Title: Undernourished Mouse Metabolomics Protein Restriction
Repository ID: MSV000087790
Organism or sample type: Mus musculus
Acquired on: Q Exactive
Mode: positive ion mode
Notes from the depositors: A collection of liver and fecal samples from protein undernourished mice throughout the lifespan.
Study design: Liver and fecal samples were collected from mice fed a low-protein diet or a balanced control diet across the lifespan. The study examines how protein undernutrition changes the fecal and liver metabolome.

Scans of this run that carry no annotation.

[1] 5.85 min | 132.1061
69.0720 6.6
86.0990 100.0
88.0069 26.1
89.0046 14.2
97.0124 12.9
98.0103 6.6
115.9676 4.5
117.9630 2.9

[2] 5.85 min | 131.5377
69.0719 4.9
79.0014 2.3
86.0990 100.0
88.0068 30.8
97.0125 13.5
115.9677 6.2

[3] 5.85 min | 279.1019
57.0718 4.3
67.0563 11.7
69.0720 2.2
79.0567 2.6
81.0722 12.1
92.0518 2.4
95.0522 2.1
95.0885 11.0
105.0732 3.4
107.0888 2.8
109.1038 4.9
149.0278 52.3
165.0954 5.3
171.0402 2.8
173.0564 5.6
201.0524 29.3
219.0633 35.1
265.2736 2.7
274.2088 2.3
279.1014 100.0

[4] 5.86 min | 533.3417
55.0561 5.9
81.0723 9.7
91.0568 5.3
93.0726 7.4
95.0884 9.5
105.0732 10.9
107.0887 10.0
117.0736 4.2
119.0891 10.9
126.0257 73.4
131.0894 6.4
133.1051 8.2
143.0896 5.2
145.1057 9.2
147.1210 7.5
157.1059 11.3
159.1216 15.4
161.1376 4.5
169.1061 5.2
171.1216 6.7
173.1375 4.2
183.1234 8.3
185.1382 8.9
199.1538 11.8
208.0701 10.7
209.1386 19.1
211.1543 5.7
213.1708 9.6
227.1496 14.8
227.1860 9.7
319.2510 18.3
337.2621 33.9
462.2807 100.0
480.2918 54.2
498.3026 21.5
516.3135 6.1

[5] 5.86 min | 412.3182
67.0563 3.9
79.0564 3.0
81.0722 6.3
91.0569 3.6
93.0727 7.6
95.0884 8.7
105.0729 10.4
107.0888 9.0
109.1044 3.8
119.0891 7.8
121.1048 4.0
131.0894 4.0
133.1051 6.8
145.1058 7.4
147.1208 5.7
157.1058 3.5
159.1214 8.9
161.1373 4.1
169.1062 3.2
171.1216 14.4
173.1377 4.9
185.1382 6.8
187.1533 3.0
197.1383 3.8
199.1536 6.3
213.1336 5.3
213.1699 9.9
231.1445 5.2
239.1861 2.8
279.2181 3.5
281.2349 9.3
305.2350 4.1
323.2459 7.3
341.2571 100.0
359.2680 49.1
377.2803 4.8

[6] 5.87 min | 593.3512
55.0561 5.7
56.0678 2.4
83.0882 3.8
90.0302 2.5
108.0841 3.2
112.8680 2.7
120.0844 6.6
126.0944 2.8
136.0797 11.7
137.0828 3.3
164.0753 7.7
180.1074 13.0
211.1294 15.5
212.1364 7.3
225.1444 16.4
258.2779 2.9
269.1364 6.8
270.1451 8.4
271.1513 10.6
283.1541 4.2
284.1626 3.4
285.1684 35.2
301.1638 5.2
303.1779 4.2
313.3663 2.7
343.1754 58.0
344.1827 100.0
345.1809 3.7
458.2701 3.0
468.2624 12.8
469.2702 10.2
593.3506 84.6

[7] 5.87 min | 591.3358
136.0798 14.0
164.0757 16.6
180.1077 7.0
211.1286 6.9
225.1457 5.5
265.1417 2.4
283.1508 2.5
301.1635 2.2
343.1751 100.0
466.2461 7.3
467.2544 3.1
591.3348 40.6

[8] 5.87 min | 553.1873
53.0403 6.2
61.0366 4.1
69.0355 9.6
79.0566 6.5
81.0358 20.3
85.0309 6.1
88.0264 5.1
95.0880 6.6
97.0314 7.4
105.0367 100.0
109.0317 13.0
119.0529 7.2
123.0479 13.7
127.0425 9.7
147.0485 27.5
167.0039 5.2
167.0380 30.2
209.0505 11.0
233.0513 4.9
244.1958 4.9
249.0829 18.7
260.8069 4.8
287.0997 76.5
498.2327 4.8
511.2351 8.2
512.2331 10.8
515.2333 4.9
529.2420 8.3
530.2439 6.2

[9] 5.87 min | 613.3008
55.0561 5.0
81.0722 8.9
93.0727 7.6
95.0883 8.0
105.0731 8.6
107.0888 9.9
119.0892 10.9
121.1046 5.2
126.0257 73.0
131.0896 7.2
133.1052 9.2
143.0899 6.8
145.1055 9.6
147.1211 5.8
157.1063 12.1
159.1215 11.0
161.1374 5.3
169.1062 5.6
171.1219 7.6
183.1226 8.2
185.1375 10.5
199.1538 12.8
208.0699 11.9
209.1389 22.4
211.1542 9.9
213.1697 11.5
227.1494 17.6
227.1855 8.3
241.2018 5.0
319.2515 18.2
337.2620 35.1
462.2807 100.0
480.2919 54.8
498.3030 40.8
516.3133 18.7
533.3374 4.9

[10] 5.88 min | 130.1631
57.0719 9.5
74.0258 9.9
74.0987 11.2
78.0011 2.4
84.0832 3.3
87.0065 25.0
88.1147 51.6
96.0125 2.6
113.9672 4.7
128.1331 1.5
130.1630 100.0

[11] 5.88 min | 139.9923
57.9368 17.6
58.0671 14.2
60.8913 5.7
116.9755 100.0
129.0961 5.3

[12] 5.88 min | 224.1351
56.9441 1.8
58.0670 15.6
60.0828 8.3
72.9395 1.6
77.0409 2.8
79.0566 23.8
91.0569 16.8
93.0727 69.2
95.0518 5.1
103.0574 4.2
105.0478 4.1
113.9671 5.8
119.0526 9.6
121.0683 23.1
136.9773 1.5
140.0296 1.4
141.9629 4.0
155.9791 2.6
159.9738 3.1
165.0595 42.5
177.9615 2.5
200.9784 4.1
224.1346 100.0

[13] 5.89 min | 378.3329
55.0561 6.5
67.0563 7.5
81.0722 11.0
81.9885 4.2
93.0726 6.3
97.0675 9.5
99.0471 5.4
107.0523 16.7
111.0837 9.4
113.0622 4.4
141.0220 4.4
153.0227 12.4
165.0230 100.0
183.0342 31.0
261.2246 5.4
273.0835 16.7
279.2402 26.9
285.0843 29.2
297.2518 9.9
324.8417 4.8

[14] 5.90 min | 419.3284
57.0718 46.7
57.9165 4.2
71.0877 100.0
85.1037 51.0
96.0446 6.4
115.9936 4.3
119.0529 8.2
127.1520 6.3
149.0279 75.0
150.8676 4.8
184.0099 5.7
295.1495 7.6
361.1866 5.4

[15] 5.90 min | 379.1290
79.0564 5.5
81.0724 5.3
90.0503 4.4
95.0882 8.4
107.0524 20.1
147.0486 10.1
153.0229 17.0
165.0231 100.0
179.1952 5.4
183.0343 19.0
215.0825 5.5
273.0834 18.5
285.0845 48.1
379.1276 30.7

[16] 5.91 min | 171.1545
55.0561 20.7
72.0466 100.0
83.0879 25.4
89.0736 87.8
93.0731 3.9
100.1148 4.7
111.0838 8.6
171.1541 85.0

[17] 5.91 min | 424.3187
55.0561 6.0
67.0562 8.1
90.0159 5.5
93.0726 8.2
95.0883 14.0
107.0895 7.4
119.0890 9.4
131.0892 10.3
143.0899 9.2
145.1056 13.6
147.1213 5.6
157.1058 14.3
159.1214 7.4
169.1069 6.1
171.1214 8.5
183.1228 10.6
185.1383 6.0
197.1380 9.9
199.1549 5.7
209.1382 11.1
225.1714 6.3
227.1505 6.2
235.1563 12.0
241.7370 6.3
243.1452 8.2
253.1660 6.1
253.2029 6.6
271.1772 18.1
307.2505 6.1
335.2468 35.2
353.2578 100.0
371.2697 52.6
377.1967 6.0
389.2801 39.2
407.2878 8.0
424.3192 6.5

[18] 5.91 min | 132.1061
69.0720 6.2
86.0990 100.0
88.0069 24.0
89.0045 14.1
97.0124 9.9
98.0101 5.5
115.9674 4.8
117.9629 2.5
132.1058 3.0

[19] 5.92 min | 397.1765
67.0563 3.1
79.0565 8.6
95.0519 2.5
105.0730 4.6
107.0523 100.0
123.0478 3.0
133.0686 14.9
135.0482 12.0
153.0592 35.4
165.0595 60.3
167.0751 9.3
179.0756 16.4
259.1036 17.6
272.1354 9.2
273.1197 22.6
285.1205 31.0
291.1318 3.0
303.1309 2.7
379.1650 11.0
397.1755 10.9

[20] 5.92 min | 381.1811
79.0567 6.1
99.0470 100.0
107.0524 60.7
127.0535 4.5
133.0688 13.7
135.0846 6.6
141.0581 5.5
142.9232 4.4
153.0589 21.6
230.1494 5.2
275.1357 47.3
381.1790 30.3

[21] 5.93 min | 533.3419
55.0561 6.0
79.0567 4.6
81.0723 10.5
91.0570 4.2
93.0729 8.6
95.0884 11.9
105.0729 12.1
107.0889 8.8
109.1044 6.4
119.0891 9.5
126.0257 56.5
131.0894 5.4
133.1051 7.5
135.1208 4.2
143.0898 5.8
145.1056 6.6
147.1210 7.2
157.1062 8.8
159.1213 11.7
171.1218 6.4
183.1219 8.9
185.1378 10.3
199.1542 12.9
208.0699 11.2
209.1384 19.8
211.1543 5.5
213.1703 10.4
225.1701 6.5
227.1499 16.5
227.1849 7.7
319.2514 15.1
337.2620 31.6
462.2807 100.0
480.2911 47.0
498.3017 18.9
516.3138 5.6

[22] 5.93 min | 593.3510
55.0561 3.7
78.8785 3.2
136.0798 14.1
138.9598 4.0
164.0755 13.4
180.1075 19.8
211.1288 12.8
212.1371 5.9
225.1456 11.4
256.1799 3.6
271.1510 6.1
283.1515 8.5
285.1680 33.5
299.2852 4.0
303.1790 6.0
343.1748 48.6
344.1827 100.0
345.1827 5.4
468.2635 10.2
469.2724 7.3
579.0414 4.8
593.3511 83.1

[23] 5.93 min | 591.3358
136.0800 23.2
142.8745 2.5
164.0757 18.0
180.1071 6.7
211.1296 7.7
225.1458 5.2
235.0755 2.6
260.7953 2.5
269.1347 3.2
271.1505 3.1
283.1532 4.1
299.1498 4.5
343.1750 100.0
466.2466 8.5
467.2551 4.0
509.2196 2.6
591.3342 50.1

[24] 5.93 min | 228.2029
55.0561 37.4
57.0719 8.0
67.0563 47.5
69.0720 23.3
71.0514 4.6
79.0565 6.1
81.0723 50.8
83.0880 38.1
85.0675 7.2
91.0569 6.7
93.0727 15.7
95.0883 100.0
97.0675 5.2
97.1041 15.7
105.0730 7.1
107.0889 4.7
109.1045 47.4
111.0834 6.5
116.9553 6.0
117.9631 6.4
118.9711 15.5
119.0890 7.0
119.9789 17.1
123.1207 6.1
133.1050 9.5
137.1000 6.7
147.1209 7.1
149.1374 4.5
151.1529 7.0
163.9450 4.5
163.9700 13.4
175.1532 45.1
193.1645 22.7
210.1635 4.5
211.1751 6.8
228.2025 10.8

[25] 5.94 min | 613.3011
55.0562 4.8
81.0723 10.0
91.0569 4.4
93.0727 8.9
95.0883 10.9
105.0730 10.5
107.0887 13.7
108.0146 4.3
119.0892 12.9
121.1045 6.2
126.0257 76.4
131.0892 6.0
133.1053 8.9
143.0896 6.0
145.1055 10.1
147.1212 5.4
157.1058 13.1
159.1215 11.3
169.1056 6.3
171.1219 8.4
183.1221 8.6
185.1380 10.1
199.1538 14.8
208.0701 14.6
209.1386 26.3
211.1542 8.6
213.1699 13.4
225.1701 6.3
227.1496 17.3
227.1854 11.5
319.2512 21.0
337.2619 36.7
462.2806 100.0
480.2912 60.1
498.3025 46.7
516.3140 20.4

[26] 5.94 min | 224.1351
53.0403 2.5
56.9442 2.0
58.0671 15.2
60.0827 11.8
72.9390 2.1
77.0407 3.4
79.0565 24.6
91.0569 23.2
93.0726 74.6
95.0518 4.7
96.9407 1.6
97.9712 2.4
103.0571 2.5
105.0481 3.4
113.9672 10.7
119.0526 9.0
121.0683 29.1
137.9673 2.0
141.9630 3.4
159.9743 4.3
165.0595 41.5
177.9617 3.3
200.9778 3.9
224.1346 100.0

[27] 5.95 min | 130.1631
57.0718 8.7
61.9820 1.4
74.0258 7.0
74.0986 10.7
78.0010 5.8
84.0833 4.0
86.0989 2.2
87.0065 29.5
88.1147 49.8
89.8667 1.4
113.9671 4.8
130.1629 100.0

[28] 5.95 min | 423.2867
67.0563 11.3
79.0564 7.0
81.0722 24.1
85.0672 6.5
91.0569 9.3
93.0726 30.2
95.0883 30.1
99.0465 4.9
105.0731 17.1
107.0885 19.1
109.0677 4.6
109.1044 9.3
119.0891 11.3
121.1049 11.6
130.0690 9.7
131.0895 8.3
133.1048 14.6
135.1209 12.8
145.1056 19.7
147.1212 10.4
149.1372 7.8
157.1058 5.2
159.1214 10.0
161.1371 5.6
163.1172 4.8
173.1375 5.3
183.1214 4.1
185.1373 6.0
199.1546 7.1
323.2459 4.3
341.2578 16.8
351.2425 11.0
369.2530 7.3
387.2651 6.0
405.2751 100.0
423.2837 14.7

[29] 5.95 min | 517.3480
67.0563 6.1
79.0566 8.7
81.0723 11.4
85.0675 7.2
93.0726 6.2
95.0884 9.5
107.0523 36.3
107.0886 8.0
109.0316 5.6
109.1046 6.5
119.0889 6.6
121.1049 10.0
123.0479 18.4
126.0255 49.7
133.1050 8.2
135.1205 5.7
145.1058 5.6
147.1212 8.1
149.1371 11.1
151.0439 6.3
159.1218 6.8
161.1371 6.7
165.0232 11.9
173.1379 6.8
177.0235 13.0
179.0399 6.5
195.0344 13.4
201.1698 12.9
208.0688 6.6
215.1853 7.9
259.0677 6.8
271.0706 5.9
411.1189 14.7
423.1184 17.8
464.2968 100.0
482.3062 15.5

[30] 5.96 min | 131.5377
69.0720 6.6
79.0014 2.3
86.0990 100.0
88.0068 45.2
97.0125 19.9
115.9676 8.3
116.9756 2.3
